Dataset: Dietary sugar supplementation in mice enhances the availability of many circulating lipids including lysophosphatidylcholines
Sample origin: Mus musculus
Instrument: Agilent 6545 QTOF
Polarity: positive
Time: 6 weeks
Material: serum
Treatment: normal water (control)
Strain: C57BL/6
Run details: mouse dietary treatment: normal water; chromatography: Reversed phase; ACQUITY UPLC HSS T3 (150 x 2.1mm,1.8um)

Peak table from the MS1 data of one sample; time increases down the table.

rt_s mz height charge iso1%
1489 299.3 5.3e2 - -
1489 440.4 4.6e2 - -
1489 287.3 1.0e3 - -
1489 261.3 6.0e2 - -
1489 221.2 4.6e2 - -
1490 515.4 8.3e2 - -
1490 878.9 7.4e2 1 69
1490 994.9 7.3e2 1 40
1490 239.2 4.4e2 - -
1490 258.2 3.2e2 - -
1490 526.4 2.9e2 - -
1491 904.9 8.2e2 1 67
1491 930.9 4.1e2 1 73
1491 163.1 5.1e2 - -
1492 1272.2 1.5e3 1 79
1492 429.4 1.1e3 1 33
1492 690.6 9.1e2 - -
1492 257.3 3.6e2 - -
1492 1039.0 3.5e2 - -
1492 473.4 3.0e2 - -
1493 968.9 7.1e2 - -
1494 860.8 3.8e2 - -
1494 283.3 1.4e3 - -
1494 482.4 3.5e2 - -
1495 792.6 4.0e2 - -
1495 875.8 2.8e2 - -
1496 682.7 2.0e3 1 57
1496 970.9 1.1e3 1 81
1496 1041.0 5.5e2 1 85
1496 619.6 5.4e2 - -
1496 897.8 4.8e2 1 77
1496 949.9 4.7e2 - -
1496 1005.0 3.4e2 - -
1496 1029.0 7.6e2 1 75
1496 593.6 5.6e2 - -
1496 937.9 5.1e2 - -
1497 977.0 1.2e3 1 71
1497 1003.0 1.0e3 1 80
1497 371.4 5.9e2 - -
1497 972.9 4.9e2 - -
1497 1055.0 3.0e2 - -
1498 866.9 7.0e2 1 67
1498 936.9 6.2e2 - -
1498 1034.0 2.8e2 - -
1498 283.3 1.5e3 - -
1498 923.8 5.3e2 1 74
1499 384.4 1.5e3 - -
1499 239.2 5.6e2 - -
1499 656.6 5.3e2 1 68
1499 1020.9 5.0e2 1 68
1500 748.5 5.0e2 - -
1500 765.6 5.1e2 - -
1501 994.9 3.3e2 - -
1501 482.4 3.4e2 - -
1502 906.9 5.1e2 1 62
1502 488.4 4.6e2 - -
1502 933.9 3.3e2 - -
1503 515.4 1.0e3 - -
1503 283.3 1.4e3 - -
1503 932.9 3.9e2 - -
1504 397.4 9.3e2 - -
1504 862.9 8.5e2 1 66
1505 980.6 3.7e2 - -
1505 936.6 3.9e2 - -
1505 864.5 3.2e2 - -
1506 696.7 4.8e2 - -
1506 478.4 5.2e2 - -
1506 744.5 3.1e2 - -
1506 805.5 3.0e2 - -
1506 1031.0 6.5e2 1 69
1507 1017.0 1.4e3 1 84
1508 946.9 2.0e3 1 85
1508 972.9 1.1e3 1 81
1508 1043.0 7.9e2 1 71
1508 473.4 3.4e2 - -
1509 670.7 1.3e3 1 54
1509 948.9 6.0e2 - -
1509 1005.0 6.8e2 - -
1509 482.4 3.7e2 - -
1509 161.1 3.2e2 - -
1511 628.4 2.9e2 - -
1513 908.6 3.9e2 - -
1519 975.0 4.4e2 1 94
1521 948.9 4.5e2 - -
1521 1019.0 2.9e2 - -
1522 482.4 3.0e2 - -
1522 908.6 3.0e2 - -
1522 805.5 2.8e2 - -
1523 526.4 2.9e2 - -
1523 1263.2 2.8e2 1 97
1524 429.4 6.9e2 - -
1525 515.4 1.3e3 - -
1525 788.5 3.0e2 - -
1526 478.4 3.7e2 - -
1526 488.4 3.1e2 - -
1526 502.4 5.1e2 - -
1527 283.3 1.3e3 - -
1527 744.5 3.3e2 - -
1529 526.4 3.3e2 - -
1530 440.4 4.1e2 - -
1531 672.4 4.0e2 - -
1534 478.4 3.9e2 - -
1535 239.2 5.1e2 - -
1535 792.6 4.4e2 - -
1536 370.4 4.1e2 - -
1536 849.5 2.8e2 - -
1540 283.3 1.3e3 - -
1541 690.6 3.4e2 - -
1544 239.2 4.6e2 - -
1545 482.4 3.3e2 - -
1545 864.5 2.8e2 - -
1546 429.4 3.3e2 - -
1547 478.4 4.0e2 - -
1547 488.4 3.3e2 - -
1550 515.4 1.3e3 - -
1554 239.2 4.8e2 - -
1554 488.4 4.0e2 - -
1556 482.4 3.0e2 - -
1562 836.6 2.9e2 - -
1563 482.4 3.9e2 - -
1563 515.4 1.3e3 - -
1563 478.4 4.4e2 - -
1564 788.5 3.3e2 - -
1565 440.4 4.9e2 - -
1566 936.6 3.6e2 - -
1569 283.3 1.0e3 - -
1571 239.2 4.5e2 - -
1574 283.3 1.0e3 - -
1575 864.5 3.1e2 - -
1576 482.4 3.0e2 - -
1577 488.4 2.9e2 - -
1578 283.3 9.5e2 - -
1579 722.5 2.9e2 - -
1580 440.4 4.2e2 - -
1580 515.4 1.5e3 - -
1581 283.3 9.6e2 - -
1581 936.6 3.7e2 - -
1588 473.4 5.0e2 - -
1588 488.4 3.6e2 - -
1590 239.2 5.5e2 - -
1590 672.4 3.5e2 - -
1597 478.4 3.1e2 - -
1599 744.5 3.1e2 - -
1599 283.3 9.6e2 - -
1601 526.4 3.7e2 - -
1601 239.2 4.7e2 - -
1603 283.3 9.7e2 - -
1605 672.4 3.7e2 - -
1606 478.4 3.3e2 - -
1606 936.6 4.5e2 - -
1608 440.4 4.1e2 - -
1609 788.5 2.9e2 - -
1610 820.5 3.4e2 - -
1613 980.6 3.0e2 - -
1614 283.3 8.7e2 - -
1615 526.4 2.9e2 - -
